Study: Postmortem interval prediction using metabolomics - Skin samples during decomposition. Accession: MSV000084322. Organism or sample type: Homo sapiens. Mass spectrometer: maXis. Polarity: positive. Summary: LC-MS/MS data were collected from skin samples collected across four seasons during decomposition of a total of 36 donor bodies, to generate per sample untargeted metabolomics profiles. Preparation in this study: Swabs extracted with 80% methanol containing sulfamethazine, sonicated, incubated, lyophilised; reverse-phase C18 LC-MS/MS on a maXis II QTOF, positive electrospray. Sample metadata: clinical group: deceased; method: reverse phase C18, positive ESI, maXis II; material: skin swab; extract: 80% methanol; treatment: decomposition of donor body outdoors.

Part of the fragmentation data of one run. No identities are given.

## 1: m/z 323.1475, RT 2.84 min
strong (>30%): 97.0955 101.0572 137.0578 145.0851 153.0928 163.0486 172.1309 185.1311 188.1020 197.0971 205.1238 216.1000 219.7986 224.0614 245.2245 249.1138 251.9930 275.0863 292.0882 297.1240 303.1090 304.1620 304.2120 305.1245 307.1515 321.0946 321.1344 321.1748

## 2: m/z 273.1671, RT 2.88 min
strong (>30%): 273.1709
medium (5-30%): 95.0425 116.0768 136.0798 149.0615 175.1061 215.1160 221.0977 227.1329 239.1293 247.1072 249.1472 254.1406 255.0940 256.1075 266.3319
weak (<5%): 167.1118 193.1203 254.1762 255.1336

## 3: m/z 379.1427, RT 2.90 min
strong (>30%): 179.0735 181.0525 207.0668 333.1405 361.1522 377.2392 379.1450
medium (5-30%): 93.0689 116.0758 137.0419 161.0035 167.1071 169.0384 173.1221 179.0486 180.0324 194.0843 211.0514 215.0906 226.0452 240.0967 291.0630 302.1234 313.2006 332.7633 336.1316 359.1552 377.1528

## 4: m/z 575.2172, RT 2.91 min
strong (>30%): 261.1115 337.1046 338.1079 365.1291
medium (5-30%): 103.0425 137.0395 157.1059 160.0646 163.0403 216.0089 227.1112 227.1705 233.0817 262.2068 267.1674 268.1771 303.0871 315.0834 331.0949 338.0738 342.9848 363.1305 366.1424 375.1320 377.2453 395.1759 573.0661 573.1752

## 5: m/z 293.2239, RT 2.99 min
strong (>30%): 192.1714 293.2213
medium (5-30%): 95.0810 99.0855 100.0412 109.1105 113.0352 121.0756 123.1063 164.0682 171.0826 180.0504 185.1074 187.1590 192.1353 193.1609 207.1448 211.1457 215.0845 222.1495 223.1573 236.1660 274.1057 275.0800 276.1079 277.1960 277.2119 291.1374

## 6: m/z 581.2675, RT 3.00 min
strong (>30%): 267.1548 268.1611
medium (5-30%): 139.0600 188.1272 213.0302 243.0337 245.1572 261.0346 261.0958 262.1313 265.1063 265.1416 267.0695 267.1019 285.1222 317.0633 318.0754 318.1944 319.1192 319.1477 321.1636 323.1298 337.1116 338.1058 365.1346 417.1763 578.3445 579.1527

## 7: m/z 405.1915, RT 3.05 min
strong (>30%): 167.0715 181.0852 185.1222 202.1493 341.1217
medium (5-30%): 163.0479 167.0417 174.0462 177.0466 179.0791 187.0804 193.0814 207.0989 227.1296 228.0652 230.1456 233.0647 233.1195 247.1492 254.1051 264.0910 267.1643 300.1115 303.1922 339.2260 340.0462 376.1542 387.1796

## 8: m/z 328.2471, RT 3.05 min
strong (>30%): 270.2085 326.2162 328.2431
medium (5-30%): 107.0446 123.1145 127.0675 158.1126 161.0728 164.0599 170.0627 184.0873 185.1218 192.0590 196.0580 208.1884 216.1132 225.1641 240.0374 258.1858 269.1385 270.1491 273.0735 291.2080 292.2211 308.2052 310.1673 313.1746 315.1087

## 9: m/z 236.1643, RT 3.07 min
strong (>30%): 101.0467 101.0601 119.0854 173.0608 177.0807 190.0715 191.0684 205.0804 210.1659 217.0564 220.0320
medium (5-30%): 131.0836

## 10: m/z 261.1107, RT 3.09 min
strong (>30%): 261.1100
medium (5-30%): 207.1389 211.0932 215.1280 225.1504 226.1439 227.1282 259.1752
weak (<5%): 99.0817 167.1183 184.1458 189.1104 207.0742 216.1399 225.1159 227.1665 242.1300 245.1384 259.1326 259.2025

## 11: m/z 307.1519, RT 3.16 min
strong (>30%): 307.1559
medium (5-30%): 95.0485 122.0706 154.8040 163.0648 163.1176 166.0811 177.1333 201.1531 205.0855 207.1074 209.1501 211.1143 231.1189 235.1349 251.7953 265.1371 270.1679 270.1975 271.1618 283.0150 286.0798 287.1363 288.1795 289.0663 292.1755 305.1058 305.1610

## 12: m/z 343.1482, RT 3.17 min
strong (>30%): 163.0787
medium (5-30%): 100.1040 102.0707 105.0338 141.0945 158.1547 162.9949 163.0193 164.0825 172.1256 181.0505 195.1040 195.1374 198.1527 217.1727 225.1599 270.1711 277.2135 278.2021 312.1815 341.1902
weak (<5%): 106.0426 153.0874 162.8866 169.0753 182.0536 195.0670 275.1139

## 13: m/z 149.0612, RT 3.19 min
strong (>30%): 149.0600
medium (5-30%): 78.9972 105.0317

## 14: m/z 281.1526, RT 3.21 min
strong (>30%): 107.0439 113.0603 115.0784 126.1053 133.0967 149.0665 152.0916 161.1004 161.1395 163.1214 164.1561 166.0999 187.1360 195.1611 221.1459 222.1014 223.0884 229.1557 247.1371 247.2382 262.1279 262.1790 263.1757 264.1468 279.1277 279.1650 279.2449 281.1491

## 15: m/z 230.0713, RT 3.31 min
strong (>30%): 105.0362 160.9918 197.0092 215.0243 230.0676
medium (5-30%): 106.0421 145.0179 149.0231 149.0572 150.0571 172.0930 173.1476 178.9589 178.9895 179.0155 185.0766 194.1415 199.0660 207.0346 207.0528 208.0334 211.1224 212.0999 212.1595 213.0616 213.1108 216.0320 217.0207

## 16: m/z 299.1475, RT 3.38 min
strong (>30%): 187.1137 299.1459
medium (5-30%): 97.0670 101.0571 105.0261 105.0404 105.0724 107.0510 108.9300 127.0748 159.0816 196.0962 197.1254 203.1255 205.1277 215.0782 233.1210 239.2372 240.2432 245.1411 247.0534 252.0527 255.1567 263.2389 265.1695 279.1875 283.1901 285.0146

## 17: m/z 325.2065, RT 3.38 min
strong (>30%): 323.1788 325.2031
medium (5-30%): 101.0675 103.0552 109.0317 133.1095 143.0590 151.1062 153.0957 159.1187 166.0753 168.0437 181.0312 198.1495 199.2077 203.0553 210.1271 211.0770 211.1333 261.2107 267.0614 272.0101 289.1837 294.1329 307.1794 308.1938 309.2205 323.1578

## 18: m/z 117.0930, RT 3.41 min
strong (>30%): 117.0915
medium (5-30%): 89.0551
weak (<5%): 89.0884

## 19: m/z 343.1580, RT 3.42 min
strong (>30%): 105.0372 163.0749
medium (5-30%): 93.0693 96.0876 105.0147 111.0834 128.1128 141.0901 153.0955 156.0966 161.0977 164.0807 170.0834 175.1077 176.1353 181.0398 187.0589 188.0188 208.1113 226.1415 263.2081 282.1559 323.1408 324.1899 325.2202 332.2260 341.1909 341.2467

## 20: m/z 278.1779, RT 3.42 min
strong (>30%): 232.1685 278.1752
medium (5-30%): 93.0680 105.0724 117.0657 145.1102 149.0228 149.0592 161.0993 166.0900 192.0755 192.1558 215.1679 217.1646 221.1068 223.1656 232.1091 233.1238 233.1702 244.1378 246.1479 250.2034 259.1729 260.1760 262.1527 262.1869 262.2114 264.0710

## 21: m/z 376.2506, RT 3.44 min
strong (>30%): 376.2508
medium (5-30%): 358.2132
weak (<5%): 126.0993 137.1000 149.0398 157.0613 197.1553 198.0704 202.1438 203.1725 204.1095 205.1531 211.1064 215.0227 233.0766 235.1502 237.1267 262.1841 275.1838 276.1731 279.2250 283.1269 303.2056 321.1633 343.0775 357.1961 359.1829 374.2441

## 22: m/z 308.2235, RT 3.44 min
strong (>30%): 103.0426 110.0632 121.0648 121.0999 123.0808 127.0447 135.1127 140.1130 148.0974 163.0572 193.1250 195.1084 219.1365 242.1835 243.0546 248.2042 263.0709 267.1490 273.1600 280.1739 288.1825 289.1760 290.2027 291.1945 292.1931 293.1920 306.1548 306.1985

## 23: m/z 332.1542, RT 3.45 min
strong (>30%): 149.0618
medium (5-30%): 98.0628 99.0452 105.0326 106.9160 125.0592 132.1096 140.1149 161.0909 163.1035 167.1319 182.1201 195.1369 205.0737 235.1081 267.1196 271.1631 277.1773 282.1082 294.0930 294.2422 295.1910 297.1023 303.0984 313.1325 313.2021 316.1982 330.1396

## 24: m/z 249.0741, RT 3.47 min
strong (>30%): 129.0527 249.0719
medium (5-30%): 129.0256 130.0433 130.0624 173.0895 189.1448 215.0269 223.0227 230.1643 234.1159
weak (<5%): 133.0531

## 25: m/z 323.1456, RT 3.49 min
strong (>30%): 306.2072 323.1466
medium (5-30%): 139.1092 158.0712 163.1087 166.0884 169.1080 178.0849 179.1042 180.1441 193.1305 207.1147 209.1194 222.0968 239.1183 249.1418 258.1386 258.1887 271.2004 288.1500 288.2052 289.1991 307.2095 308.2111 321.1653
weak (<5%): 179.0710 192.0517 261.1675

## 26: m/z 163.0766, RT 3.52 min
strong (>30%): 163.0795
medium (5-30%): 105.0363 146.0654 161.0145

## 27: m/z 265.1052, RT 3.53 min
strong (>30%): 100.0526 111.0729 121.0577 159.1089 161.0658 171.1171 173.0965 197.0057 217.1486 218.1578 219.1205 220.1119 220.1786 236.1371 247.0813 249.1144 249.1484 263.1919

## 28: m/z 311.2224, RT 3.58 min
strong (>30%): 95.0811 123.0807 151.1128 257.1859 275.1549 275.1987 292.2384 293.1578 293.1839 293.2159 294.2077 309.1640
medium (5-30%): 99.0419 105.0232 126.0909 133.0972 167.0638 173.1020 193.1250 227.1898 249.0972 264.1032 292.0209 292.1623 294.1878 295.1701 301.0883 306.7337

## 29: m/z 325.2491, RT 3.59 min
strong (>30%): 83.0488 95.0875 137.0939 142.0612 147.1287 150.1363 153.1439 163.0974 167.1363 169.0366 174.0900 177.1422 179.1449 246.1896 279.1836 285.2745 288.1181 288.1936 289.2106 290.1939 296.1919 302.1808 306.1417 306.2053 307.2182 308.2358 323.1851 323.2371

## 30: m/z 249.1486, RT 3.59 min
strong (>30%): 99.0540 161.0538 177.1236 231.1591 232.1340 233.1841 243.0958
medium (5-30%): 127.0759 130.0797 194.1610 225.1151

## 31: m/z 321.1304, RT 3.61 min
strong (>30%): 287.1607 306.2047 321.1275
medium (5-30%): 93.0495 123.0321 135.0398 150.0931 169.0772 173.0036 178.0763 192.1238 207.1554 223.0718 236.1245 251.0584 252.1434 257.1378 258.1700 259.1733 267.1033 287.1178 300.1281 303.2082 304.2061 305.1135 305.1792 319.1073 319.2422

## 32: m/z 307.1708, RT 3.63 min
strong (>30%): 107.0499 187.1131 290.2166 291.1634 307.1666
medium (5-30%): 132.0540 133.0279 147.0760 147.1089 173.1067 177.0690 194.1738 201.1014 201.1327 227.1664 232.1403 245.0890 247.1402 248.1646 249.1473 271.1591 272.1669 287.1291 287.1693 288.1903 290.0612 291.1857 301.1548

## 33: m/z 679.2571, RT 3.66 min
strong (>30%): 337.1072 365.1364
medium (5-30%): 179.1176 181.0488 181.1056 243.0947 265.1506 338.1019 339.1149 351.2112 365.1959 366.1382 367.2087
weak (<5%): 91.0569 97.0387 157.1071 167.0732 263.1722 333.2020 344.1084 352.2286 363.1858 367.1356 367.1535 368.1438 425.2107 532.3310 547.3110

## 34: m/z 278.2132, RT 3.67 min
strong (>30%): 278.2162
medium (5-30%): 93.0484 133.1079 151.1086 162.1299 163.1176 189.0852 201.1611 203.0995 217.1163 221.1455 239.1229 251.0845 254.0691 259.3267 260.2034 261.1594 261.1918 261.2196 273.1181
weak (<5%): 137.0516 164.1436 181.8541 214.1429 234.1395 235.1716 250.1497

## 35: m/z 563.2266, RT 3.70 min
strong (>30%): 337.1052
medium (5-30%): 249.1089 338.1088
weak (<5%): 97.0689 128.0418 173.1095 210.1078 247.0915 249.0801 249.1554 250.1150 265.1104 273.1070 302.1634 312.2216 333.1749 335.1762 337.0161 337.2025 356.2093 365.1412 365.1610 366.1512 375.1425 404.2518 433.2769 479.2679 560.2519

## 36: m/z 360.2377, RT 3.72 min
strong (>30%): 100.0341 163.0749
medium (5-30%): 82.0713 107.0818 111.0857 122.0952 124.1095 145.1087 158.1178 158.1591 164.0831 172.1266 174.1425 190.0987 196.1381 204.8615 208.1445 210.1593 214.1144 245.1127 246.1644 266.2115 293.2065 307.1926 313.2513 326.2158 342.2325 344.2056

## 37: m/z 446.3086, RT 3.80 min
strong (>30%): 160.0980 446.3098
medium (5-30%): 142.0919 149.0576 227.1274 233.0815 234.0772 245.1424 260.2022 332.1766 332.2082 411.2106
weak (<5%): 96.0924 167.1103 179.0729 217.0313 238.1749 247.0813 260.1813 266.1733 268.2051 269.1317 272.1371 314.1895 329.1850 330.1858 333.2038 400.1654

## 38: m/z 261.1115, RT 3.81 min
strong (>30%): 261.1082
medium (5-30%): 163.1027 259.2122
weak (<5%): 125.0932 160.1120 168.1058 173.0415 175.1060 183.0924 190.1543 197.1068 213.0739 216.0314 233.0754 243.1187

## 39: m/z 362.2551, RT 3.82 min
strong (>30%): 83.0891 163.0784 172.1328 196.1364 244.1556 362.2542
medium (5-30%): 101.0927 149.0690 153.1010 163.0350 164.0776 173.1173 174.1422 181.1179 184.1217 185.1233 188.1402 189.1107 209.1193 214.1448 228.1585 245.1535 262.1863 269.0732 297.0698 333.0933 344.1641 360.2405

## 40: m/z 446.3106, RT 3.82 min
strong (>30%): 160.0963 446.3138
medium (5-30%): 126.0877 130.1255 142.0852 173.1198 187.1082 199.1097 215.0862 228.1360 233.0685 234.0861 236.0877 243.1185 245.1409 260.1892 306.1084 332.2014 333.2236 390.2211 393.2228 411.2097 427.2366 427.3134 429.2140 444.1612 444.2315 444.2921

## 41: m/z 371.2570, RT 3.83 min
strong (>30%): 371.2532
medium (5-30%): 80.9932 129.0977 135.1203 167.0926 173.0933 173.1179 175.0888 186.1467 196.1382 214.1459 224.1489 231.1733 233.1565 237.1456 244.1349 287.1275 293.1996 310.2622 350.0977 352.2545 353.2362 354.2534 356.2422 369.0763 369.1904 369.2341 369.3627

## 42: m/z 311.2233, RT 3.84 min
strong (>30%): 125.0925 209.1213 211.1683 275.1616 293.2150 295.1500 295.1990 309.2152 311.2271
medium (5-30%): 95.0799 99.0825 111.0798 139.0789 140.1247 155.1077 163.1116 167.1011 173.1222 211.1446 257.1892 273.1777 275.1209 275.2078 277.1531 291.1857 292.2289 295.2328 309.1647

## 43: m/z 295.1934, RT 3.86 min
strong (>30%): 209.1169 277.2229 278.2302
medium (5-30%): 95.0865 111.0392 125.0489 126.0089 133.0900 139.1093 145.1024 161.0407 166.1441 175.1518 183.1319 203.0251 219.0972 232.1194 236.1339 249.2006 249.2323 259.1640 262.1375 276.1908 279.1897 281.1765 293.1149 293.1388 293.2040

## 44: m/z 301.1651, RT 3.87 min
strong (>30%): 147.0809 243.1103 281.1705 283.1512
medium (5-30%): 89.8825 95.0876 96.0188 130.0528 145.0199 170.1229 172.1235 173.1737 182.1088 193.1307 200.1096 201.0799 213.0598 225.0330 225.1048 237.1052 242.1987 245.0744 257.1479 278.2146 279.0784 283.1143 288.2538 299.1562

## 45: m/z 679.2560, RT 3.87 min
strong (>30%): 337.1054 365.1363
medium (5-30%): 169.0946 338.1028 363.1848 366.1420
weak (<5%): 91.0487 97.0655 101.0620 105.0737 119.0870 127.0757 185.0799 201.1193 203.1070 209.0768 211.1330 220.1409 247.1349 271.1693 335.1818 336.1739 336.9987 339.1167 365.0211 365.0405 367.1408 677.4040

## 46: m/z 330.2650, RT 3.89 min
strong (>30%): 144.1363 330.2682
medium (5-30%): 105.0408 133.1066 140.1183 145.1411 148.1217 149.0594 149.0958 163.0717 165.1277 167.0981 167.1476 170.1558 180.1381 182.1223 184.1343 200.1297 256.2126 294.1933 295.2360 296.2219 312.2305 312.2493 315.1362 328.1560 328.2247 328.2578

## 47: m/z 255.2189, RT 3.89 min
strong (>30%): 97.0673 196.1728 255.2185
medium (5-30%): 97.1037 111.0830 119.0889 135.1203 150.0717 163.0544 163.0733 169.1126 181.1674 186.1485 203.1421 209.1573 211.0977 212.1438 217.0787 218.1530 235.0987 236.1393 237.1264 237.1896 237.2266 238.2316 239.0691 239.1120 239.1408

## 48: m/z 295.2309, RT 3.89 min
strong (>30%): 189.1121 209.1192 295.2316
medium (5-30%): 100.0881 107.0874 110.1052 125.0196 133.1042 139.1082 141.0861 175.1519 177.0480 186.0179 193.1103 197.1297 207.0624 223.2448 232.2079 235.0536 253.1930 260.0606 261.1481 275.1777 275.2024 276.2216 277.1477 277.1935 277.2211

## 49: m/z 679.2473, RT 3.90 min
strong (>30%): 337.1026 365.1364
medium (5-30%): 141.0883 338.1040 365.0541 365.1901 366.1407 367.1306 367.2089
weak (<5%): 175.1108 203.1192 206.1254 219.1380 239.1406 255.1660 273.1458 309.1697 335.1523 335.1968 336.1597 338.0655 343.1058 348.2021 363.1731 364.1884 369.1783 393.2172 487.1963

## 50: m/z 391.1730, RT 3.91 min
strong (>30%): 245.1406 373.2265 391.1681
medium (5-30%): 105.9769 110.0597 149.0197 150.0362 177.0880 189.1125 203.1196 218.1158 218.1517 231.1239 232.1238 241.1880 265.1418 286.1190 291.1201 333.2133 355.2137 356.1913 356.2162 359.1993 373.1966 375.2248 389.1568 389.1910 389.2465

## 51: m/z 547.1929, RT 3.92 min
strong (>30%): 337.1049
medium (5-30%): 233.0788 335.1726 337.0413 338.0992
weak (<5%): 105.0656 134.0861 177.1298 184.0814 184.0985 219.0816 227.0699 233.0503 234.0874 247.0915 261.1096 271.1417 336.1974 339.1181 343.1202 348.1093 377.1247 388.1511 544.2888 545.1957 545.2383 545.3220 545.3602
